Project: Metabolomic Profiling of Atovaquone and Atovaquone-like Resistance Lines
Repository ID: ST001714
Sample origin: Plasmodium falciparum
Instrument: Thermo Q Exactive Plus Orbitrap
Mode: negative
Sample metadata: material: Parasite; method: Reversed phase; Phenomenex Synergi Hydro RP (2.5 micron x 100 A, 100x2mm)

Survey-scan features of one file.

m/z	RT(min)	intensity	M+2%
370.308	18.88	4.7e4	-
350.197	18.89	3.0e5	-
508.375	18.89	1.8e5	-
525.391	18.89	1.8e5	23
380.208	18.89	1.2e5	-
309.182	18.89	1.1e5	-
299.198	18.89	8.9e4	-
387.287	18.89	7.4e4	-
564.438	18.89	7.1e4	-
429.333	18.89	6.9e4	-
363.206	18.89	6.3e4	-
369.312	18.89	6.0e4	-
254.213	18.89	6.0e4	-
543.402	18.89	5.9e4	-
344.219	18.89	5.4e4	-
483.380	18.90	8.3e4	-
459.344	18.90	6.4e4	-
561.402	18.90	5.2e4	-
427.318	18.90	5.1e4	-
368.317	18.91	3.1e5	-
316.168	18.91	2.5e5	-
485.360	18.91	2.4e5	-
469.328	18.91	1.8e5	-
278.153	18.91	1.7e5	-
527.406	18.91	1.5e5	-
318.192	18.91	1.5e5	-
582.485	18.91	1.2e5	-
542.417	18.91	1.0e5	-
466.266	18.91	1.0e5	-
577.433	18.91	9.5e4	-
370.227	18.91	9.1e4	-
483.344	18.91	8.8e4	-
318.166	18.91	7.9e4	-
381.312	18.91	7.2e4	-
499.375	18.91	7.1e4	-
402.286	18.91	6.6e4	-
526.422	18.91	6.2e4	-
485.323	18.91	5.9e4	-
315.181	18.91	5.3e4	-
282.220	18.91	5.3e4	-
338.165	18.91	5.2e4	-
473.360	18.91	4.9e4	-
297.047	18.91	4.8e4	-
578.418	18.91	4.7e4	-
324.179	18.92	3.0e5	-
524.407	18.92	2.5e5	-
348.201	18.92	2.4e5	-
357.276	18.92	2.3e5	-
305.200	18.92	1.3e5	-
299.270	18.92	1.2e5	-
294.148	18.92	1.1e5	-
347.204	18.92	1.1e5	-
592.433	18.92	9.7e4	-
501.355	18.92	8.0e4	-
335.234	18.92	7.3e4	-
292.169	18.92	5.8e4	-
389.245	18.92	5.6e4	-
610.444	18.92	5.2e4	-
280.150	18.92	5.2e4	-
569.381	18.92	5.1e4	-
553.386	18.93	2.2e5	-
541.386	18.93	1.2e5	-
335.247	18.93	8.3e4	-
580.433	18.93	6.1e4	-
575.368	18.93	5.9e4	-
768.105	18.93	5.6e4	-
392.206	18.93	2.1e5	-
346.179	18.93	1.7e5	-
250.218	18.93	1.2e5	-
416.227	18.93	1.2e5	-
367.224	18.93	7.4e4	-
290.153	18.93	6.5e4	-
342.248	18.93	6.5e4	-
434.310	18.93	6.3e4	-
304.193	18.93	6.0e4	-
348.176	18.93	5.9e4	-
595.433	18.93	5.4e4	-
567.402	18.93	5.3e4	-
633.460	18.93	5.2e4	-
406.190	18.93	5.1e4	-
534.292	18.93	4.9e4	-
372.220	18.94	1.7e5	-
318.973	18.94	9.9e4	-
574.957	18.94	8.5e4	-
621.412	18.94	6.6e4	-
566.417	18.94	6.5e4	-
609.413	18.94	6.1e4	-
415.231	18.94	5.9e4	-
404.227	18.94	4.8e4	-
423.359	18.95	8.7e4	-
597.413	18.96	5.1e4	-
375.260	18.97	1.0e5	-
337.286	18.97	1.0e5	-
322.215	18.97	5.6e4	-
555.474	18.97	4.6e4	-
332.244	18.98	2.0e5	-
346.260	18.98	1.8e5	-
394.294	18.98	1.6e5	-
471.344	18.98	1.2e5	-
373.312	18.98	9.2e4	-
